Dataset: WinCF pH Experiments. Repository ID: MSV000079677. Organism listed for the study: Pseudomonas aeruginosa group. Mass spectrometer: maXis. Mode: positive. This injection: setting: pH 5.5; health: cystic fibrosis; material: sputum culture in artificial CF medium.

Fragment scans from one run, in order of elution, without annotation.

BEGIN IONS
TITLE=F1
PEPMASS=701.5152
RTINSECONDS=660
98.998 100
122.027 93
161.109 105
163.022 88
166.126 80
175.176 75
184.099 999
185.108 105
251.276 78
267.305 96
279.313 73
285.292 90
309.301 101
309.370 76
339.341 88
339.409 80
340.347 163
364.323 80
561.570 71
561.604 96
562.599 76
563.565 71
580.630 73
586.508 71
640.580 88
685.539 347
686.535 191
701.517 484
END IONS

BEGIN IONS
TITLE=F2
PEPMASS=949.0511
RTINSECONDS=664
239.249 86
254.770 82
281.252 71
284.264 71
285.231 131
286.218 126
286.301 67
286.999 67
287.224 75
287.261 81
288.290 136
288.354 78
289.218 98
289.288 69
495.420 72
551.500 76
607.583 242
608.566 69
609.573 67
653.784 70
663.322 78
663.570 80
663.661 999
663.770 91
664.667 358
665.665 178
816.004 72
885.061 71
END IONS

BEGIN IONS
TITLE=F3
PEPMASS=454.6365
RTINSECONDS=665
97.128 564
146.163 470
179.971 494
244.298 435
255.756 658
255.829 400
258.248 729
301.806 694
341.320 658
383.401 458
400.935 729
401.333 529
409.459 729
429.528 517
436.685 411
437.201 482
451.174 423
452.655 999
END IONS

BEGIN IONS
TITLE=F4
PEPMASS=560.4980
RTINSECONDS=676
107.061 82
136.130 91
141.085 67
149.022 71
151.126 78
161.127 82
181.077 71
192.116 78
195.128 64
215.177 64
241.215 98
247.239 69
252.268 64
265.259 74
271.295 74
282.280 65
284.267 75
399.320 64
516.421 85
516.503 79
543.532 67
544.316 93
544.478 65
556.571 81
557.487 86
557.568 102
558.493 96
560.496 999
END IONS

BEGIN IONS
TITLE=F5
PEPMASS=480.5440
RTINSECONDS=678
93.067 77
105.067 89
124.090 95
132.100 87
163.152 66
164.913 71
167.999 68
193.112 98
226.247 98
230.250 64
242.275 74
250.258 93
252.116 87
254.283 147
282.321 63
301.803 102
327.174 70
362.154 76
405.372 74
420.959 74
439.445 76
449.532 68
464.511 67
474.577 93
477.448 71
478.505 66
478.535 146
480.548 999
END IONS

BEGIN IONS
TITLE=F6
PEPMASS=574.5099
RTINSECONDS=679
111.114 136
120.083 143
124.087 220
127.078 105
133.081 114
148.106 154
161.058 145
161.131 108
165.081 130
166.088 134
167.005 130
192.104 112
193.100 121
277.295 125
281.241 112
283.255 116
293.211 125
311.283 149
312.288 121
349.164 116
415.243 103
419.267 116
436.403 125
488.718 136
571.497 132
572.561 121
572.613 180
574.510 999
END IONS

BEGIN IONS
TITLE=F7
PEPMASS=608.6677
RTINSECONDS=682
121.066 145
188.069 123
239.248 123
249.185 170
264.271 185
265.271 344
266.268 177
267.827 156
280.964 134
282.316 999
283.319 375
327.225 210
341.385 143
342.359 132
363.167 132
510.548 221
520.573 145
520.624 163
521.595 145
522.594 134
524.232 130
592.586 130
605.510 203
605.571 194
606.549 244
606.611 172
606.670 174
608.659 266
END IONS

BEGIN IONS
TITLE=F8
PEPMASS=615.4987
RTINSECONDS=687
97.101 184
124.087 277
145.092 170
183.144 159
186.085 181
228.208 154
239.237 173
270.282 156
279.214 154
279.241 151
307.197 176
313.275 618
314.265 184
337.354 189
341.304 425
352.358 148
362.305 184
458.438 156
461.896 181
510.550 176
525.411 167
538.343 156
574.528 154
580.542 338
612.652 151
613.483 156
613.632 154
615.497 999
END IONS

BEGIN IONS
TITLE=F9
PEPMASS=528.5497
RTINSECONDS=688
98.055 168
132.105 183
170.965 180
202.153 188
219.177 130
248.235 168
254.284 158
272.292 178
280.128 147
282.312 150
283.268 140
284.289 130
305.163 160
317.215 132
324.364 168
390.250 168
398.278 137
476.791 135
488.428 155
507.563 236
525.179 137
525.582 999
526.382 196
526.527 178
526.544 351
526.587 473
526.697 180
528.545 814
END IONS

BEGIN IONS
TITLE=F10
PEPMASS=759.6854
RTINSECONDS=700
110.988 91
142.942 146
146.979 113
164.012 90
167.044 100
169.195 98
177.117 126
184.072 999
184.104 111
185.072 103
202.147 118
203.180 98
246.147 98
252.269 101
266.225 100
308.164 95
396.408 105
439.223 110
510.548 173
510.589 113
538.583 113
616.517 101
621.415 108
641.507 166
660.482 98
668.069 98
757.625 178
757.656 166
END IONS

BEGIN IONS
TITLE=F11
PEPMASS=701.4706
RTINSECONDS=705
98.103 87
135.099 114
177.114 91
184.073 999
185.083 94
225.040 81
231.210 99
251.248 92
279.273 100
280.272 91
300.987 109
339.299 115
340.298 87
347.144 110
358.246 112
361.368 84
391.376 84
430.083 99
436.990 82
467.528 87
554.604 102
607.542 104
616.482 107
641.515 168
655.620 81
684.541 89
699.460 109
699.822 86
END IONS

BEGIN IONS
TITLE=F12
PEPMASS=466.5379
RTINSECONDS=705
205.081 21
214.253 15
216.097 16
226.246 16
227.259 15
240.269 50
241.265 25
242.288 55
244.270 17
251.227 17
254.286 14
279.203 15
281.009 15
282.190 14
287.160 16
293.920 18
296.348 16
328.366 14
356.020 15
366.393 14
416.126 17
422.966 17
443.783 18
450.506 35
450.745 26
459.889 18
462.100 17
466.538 999
END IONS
